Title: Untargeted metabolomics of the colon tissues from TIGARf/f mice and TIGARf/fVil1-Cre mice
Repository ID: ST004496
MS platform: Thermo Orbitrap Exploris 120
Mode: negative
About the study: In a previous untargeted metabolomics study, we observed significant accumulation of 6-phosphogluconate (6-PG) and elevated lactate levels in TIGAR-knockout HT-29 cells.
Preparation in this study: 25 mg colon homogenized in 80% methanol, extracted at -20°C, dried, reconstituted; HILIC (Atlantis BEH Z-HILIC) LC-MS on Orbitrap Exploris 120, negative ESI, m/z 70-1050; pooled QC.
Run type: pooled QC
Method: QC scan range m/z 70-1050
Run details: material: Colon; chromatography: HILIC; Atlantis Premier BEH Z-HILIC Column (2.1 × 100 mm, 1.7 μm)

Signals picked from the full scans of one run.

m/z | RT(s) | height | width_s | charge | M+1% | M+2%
318.995 | 237 | 2.3e4 | 2 | - | - | -
551.032 | 237 | 1.7e5 | 9 | 1 | 20 | -
365.031 | 237 | 1.2e5 | 12 | - | - | -
365.956 | 237 | 5.1e4 | 9 | - | - | -
730.929 | 237 | 5.0e4 | 9 | - | - | -
386.943 | 237 | 2.7e4 | 9 | - | - | -
91.030 | 237 | 2.2e4 | 5 | - | - | -
225.994 | 238 | 1.5e5 | 11 | - | - | -
390.000 | 238 | 1.3e5 | 11 | - | - | -
307.998 | 238 | 1.2e5 | 12 | - | - | -
117.929 | 238 | 7.7e4 | 26 | - | - | -
492.990 | 238 | 6.7e4 | 8 | - | - | -
739.000 | 238 | 6.7e4 | 7 | - | - | -
148.970 | 238 | 6.1e4 | 13 | - | - | -
526.988 | 238 | 5.0e4 | 11 | - | - | -
836.976 | 238 | 4.7e4 | 9 | - | - | -
632.952 | 238 | 4.5e4 | 8 | - | - | -
717.005 | 238 | 3.2e4 | 6 | - | - | -
413.962 | 238 | 2.9e4 | 6 | - | - | -
630.960 | 238 | 2.7e4 | 7 | - | - | -
529.962 | 238 | 2.6e4 | 8 | - | - | -
331.959 | 238 | 2.5e4 | 11 | - | - | -
773.923 | 238 | 2.5e4 | 8 | - | - | -
338.937 | 238 | 2.4e4 | 5 | - | - | -
446.982 | 238 | 2.4e4 | 7 | - | - | -
256.934 | 238 | 2.4e4 | 5 | - | - | -
584.948 | 238 | 2.3e4 | 5 | - | - | -
410.987 | 238 | 1.1e5 | 10 | - | - | -
427.018 | 238 | 6.3e4 | 10 | - | - | -
648.926 | 238 | 5.6e4 | 9 | - | - | -
509.022 | 238 | 5.5e4 | 7 | - | - | -
659.971 | 238 | 3.8e4 | 7 | - | - | -
368.006 | 238 | 3.5e4 | 9 | - | - | -
550.949 | 238 | 3.2e4 | 8 | - | - | -
577.968 | 238 | 2.9e4 | 6 | - | - | -
146.958 | 238 | 2.8e4 | 5 | - | - | -
708.935 | 238 | 2.7e4 | 5 | - | - | -
606.998 | 238 | 2.3e4 | 9 | - | - | -
495.965 | 238 | 2.3e4 | 5 | - | - | -
799.007 | 238 | 2.3e4 | 5 | - | - | -
362.981 | 239 | 1.3e5 | 10 | 1 | 11 | 28
130.051 | 239 | 1.2e5 | 5 | - | - | -
121.944 | 239 | 1.1e5 | 13 | - | - | -
633.035 | 239 | 1.0e5 | 9 | 1 | 20 | -
656.996 | 239 | 9.8e4 | 7 | - | - | -
574.993 | 239 | 7.1e4 | 8 | - | - | -
306.026 | 239 | 6.6e4 | 13 | - | - | -
554.006 | 239 | 6.4e4 | 8 | - | - | -
198.975 | 239 | 5.3e4 | 14 | - | - | -
524.995 | 239 | 5.1e4 | 10 | - | - | -
608.991 | 239 | 4.3e4 | 8 | - | - | -
392.975 | 239 | 4.0e4 | 11 | - | - | -
812.932 | 239 | 3.9e4 | 7 | - | - | -
204.000 | 239 | 3.7e4 | 11 | - | - | -
212.054 | 239 | 3.3e4 | 2 | - | - | -
119.024 | 239 | 3.0e4 | 9 | - | - | -
556.981 | 239 | 3.0e4 | 4 | - | - | -
731.012 | 239 | 2.6e4 | 7 | - | - | -
839.949 | 239 | 2.6e4 | 5 | - | - | -
200.973 | 239 | 2.6e4 | 9 | - | - | -
310.972 | 239 | 2.5e4 | 10 | - | - | -
673.975 | 239 | 2.4e4 | 10 | - | - | -
610.988 | 239 | 2.4e4 | 5 | - | - | -
250.976 | 239 | 2.3e4 | 11 | - | - | -
98.949 | 239 | 1.3e5 | 29 | - | - | -
165.005 | 239 | 6.0e4 | 3 | - | - | -
215.029 | 239 | 5.2e4 | 3 | - | - | -
92.928 | 239 | 4.7e4 | 13 | - | - | -
635.001 | 239 | 4.6e4 | 9 | - | - | -
92.025 | 239 | 4.3e4 | 28 | - | - | -
219.977 | 239 | 3.4e4 | 11 | - | - | -
366.033 | 239 | 3.4e4 | 11 | - | - | -
718.010 | 239 | 3.0e4 | 2 | - | - | -
358.945 | 239 | 2.4e4 | 9 | - | - | -
251.999 | 240 | 1.2e5 | 3 | - | - | -
166.013 | 240 | 5.4e4 | 3 | - | - | -
529.038 | 240 | 4.8e4 | 7 | 1 | 35 | -
715.038 | 240 | 3.8e4 | 6 | - | - | -
168.018 | 240 | 3.1e4 | 3 | - | - | -
211.883 | 240 | 4.6e4 | 10 | - | - | -
384.987 | 240 | 2.4e4 | 28 | - | - | -
534.022 | 241 | 1.2e5 | 2 | - | - | -
698.029 | 241 | 3.5e4 | 2 | - | - | -
120.020 | 241 | 2.7e4 | 5 | - | - | -
370.016 | 241 | 2.0e5 | 2 | - | - | -
452.019 | 241 | 1.4e5 | 2 | - | - | -
288.014 | 241 | 1.1e5 | 2 | - | - | -
134.865 | 241 | 8.9e4 | 6 | - | - | -
224.803 | 241 | 7.2e4 | 3 | - | - | -
226.801 | 241 | 6.7e4 | 2 | - | - | -
183.963 | 241 | 5.9e4 | 2 | - | - | -
372.990 | 241 | 5.1e4 | 2 | - | - | -
512.028 | 241 | 4.4e4 | 1 | - | - | -
136.863 | 241 | 4.1e4 | 2 | - | - | -
157.123 | 241 | 4.0e4 | 9 | - | - | -
78.919 | 241 | 4.0e4 | 4 | - | - | -
240.871 | 241 | 2.4e4 | 3 | - | - | -
517.013 | 242 | 1.9e5 | 2 | - | - | -
435.009 | 242 | 1.7e5 | 2 | - | - | -
582.006 | 242 | 1.6e5 | 2 | - | - | -
132.868 | 242 | 1.3e5 | 3 | - | - | -
353.006 | 242 | 1.1e5 | 2 | - | - | -
279.233 | 242 | 9.6e4 | 95 | - | - | -
515.977 | 242 | 8.5e4 | 2 | - | - | -
72.993 | 242 | 8.3e4 | 4 | - | - | -
475.958 | 242 | 7.3e4 | 4 | - | - | -
130.992 | 242 | 5.9e4 | 5 | - | - | -
304.979 | 242 | 5.4e4 | 2 | - | - | -
858.989 | 242 | 1.5e5 | 3 | - | - | -
646.999 | 242 | 1.5e5 | 2 | - | - | -
266.019 | 242 | 8.0e4 | 4 | - | - | -
161.045 | 242 | 6.6e4 | 5 | - | - | -
143.916 | 242 | 6.4e4 | 7 | - | - | -
226.929 | 242 | 6.3e4 | 2 | - | - | -
197.155 | 242 | 5.8e4 | 6 | - | - | -
163.025 | 242 | 5.4e4 | 6 | - | - | -
642.091 | 242 | 4.8e4 | 7 | - | - | -
209.983 | 242 | 3.6e4 | 4 | - | - | -
159.939 | 242 | 2.7e4 | 15 | - | - | -
837.007 | 243 | 2.1e5 | 3 | 1 | 30 | 34
727.967 | 243 | 2.0e5 | 2 | - | - | -
558.989 | 243 | 1.9e5 | 2 | - | - | -
161.914 | 243 | 1.8e5 | 2 | - | - | -
690.010 | 243 | 1.8e5 | 3 | - | - | -
668.029 | 243 | 1.5e5 | 2 | - | - | -
433.974 | 243 | 1.5e5 | 3 | - | - | -
962.021 | 243 | 1.2e5 | 2 | - | - | -
830.998 | 243 | 1.1e5 | 2 | - | - | -
852.981 | 243 | 8.9e4 | 2 | - | - | -
705.980 | 243 | 8.7e4 | 2 | - | - | -
87.009 | 243 | 8.4e4 | 5 | - | - | -
129.019 | 243 | 8.4e4 | 5 | - | - | -
582.968 | 243 | 7.9e4 | 3 | - | - | -
209.949 | 243 | 7.9e4 | 2 | - | - | -
99.926 | 243 | 7.9e4 | 4 | - | - | -
606.925 | 243 | 6.2e4 | 4 | - | - | -
86.000 | 243 | 6.2e4 | 21 | - | - | -
195.906 | 243 | 5.8e4 | 20 | - | - | -
233.155 | 243 | 5.3e4 | 6 | - | - | -
147.030 | 243 | 4.5e4 | 5 | - | - | -
166.994 | 243 | 4.4e4 | 7 | - | - | -
646.048 | 243 | 2.1e5 | 2 | - | - | -
135.895 | 243 | 2.1e5 | 2 | - | - | -
272.883 | 243 | 1.8e5 | 2 | - | - | -
125.004 | 243 | 1.8e5 | 3 | - | - | -
223.933 | 243 | 1.4e5 | 2 | - | - | -
298.130 | 243 | 1.1e5 | 5 | - | - | -
81.953 | 243 | 1.1e5 | 3 | - | - | -
940.039 | 243 | 1.0e5 | 2 | - | - | -
466.123 | 243 | 9.8e4 | 3 | - | - | -
523.030 | 243 | 9.6e4 | 2 | - | - | -
106.981 | 243 | 9.3e4 | 3 | - | - | -
132.900 | 243 | 9.2e4 | 4 | - | - | -
773.058 | 243 | 8.6e4 | 2 | - | - | -
126.000 | 243 | 8.0e4 | 3 | - | - | -
306.076 | 243 | 7.2e4 | 5 | - | - | -
191.020 | 243 | 5.4e4 | 4 | - | - | -
133.014 | 243 | 1.3e5 | 3 | - | - | -
103.004 | 243 | 1.2e5 | 5 | - | - | -
777.117 | 243 | 9.6e4 | 2 | - | - | -
799.099 | 243 | 8.7e4 | 2 | - | - | -
291.091 | 243 | 8.3e4 | 4 | - | - | -
80.965 | 243 | 7.4e4 | 2 | - | - | -
281.996 | 243 | 7.3e4 | 3 | - | - | -
129.056 | 243 | 7.1e4 | 4 | - | - | -
121.029 | 243 | 6.4e4 | 41 | - | - | -
339.199 | 243 | 5.3e4 | 8 | - | - | -
125.900 | 243 | 5.0e4 | 7 | - | - | -
223.037 | 243 | 4.7e4 | 21 | - | - | -
101.024 | 243 | 4.4e4 | 6 | - | - | -
718.048 | 244 | 1.7e5 | 2 | - | - | -
874.963 | 244 | 1.0e5 | 3 | - | - | -
130.087 | 244 | 9.3e4 | 76 | - | - | -
236.105 | 244 | 3.4e4 | 6 | - | - | -
160.038 | 244 | 2.2e5 | 2 | - | - | -
577.107 | 244 | 2.2e5 | 2 | - | - | -
430.110 | 244 | 1.9e5 | 1 | - | - | -
146.035 | 244 | 1.9e5 | 2 | - | - | -
161.022 | 244 | 1.5e5 | 2 | - | - | -
121.016 | 244 | 1.4e5 | 2 | - | - | -
235.037 | 244 | 1.4e5 | 2 | - | - | -
92.025 | 244 | 1.2e5 | 1 | - | - | -
227.074 | 244 | 1.1e5 | 1 | - | - | -
133.027 | 244 | 1.1e5 | 4 | - | - | -
157.039 | 244 | 1.1e5 | 2 | - | - | -
506.058 | 244 | 1.1e5 | 3 | - | - | -
250.976 | 244 | 9.6e4 | 3 | - | - | -
104.013 | 244 | 8.2e4 | 4 | - | - | -
183.963 | 244 | 7.6e4 | 2 | - | - | -
288.978 | 244 | 7.3e4 | 6 | - | - | -
164.000 | 244 | 6.5e4 | 4 | - | - | -
293.033 | 244 | 4.4e4 | 2 | - | - | -
181.966 | 245 | 2.1e5 | 2 | - | - | -
188.021 | 245 | 1.5e5 | 2 | - | - | -
241.092 | 245 | 1.4e5 | 2 | - | - | -
441.064 | 245 | 8.9e4 | 2 | - | - | -
404.104 | 245 | 4.7e4 | 5 | - | - | -
236.971 | 245 | 4.3e4 | 5 | - | - | -
170.043 | 245 | 1.4e5 | 3 | - | - | -
376.071 | 245 | 1.3e5 | 2 | - | - | -
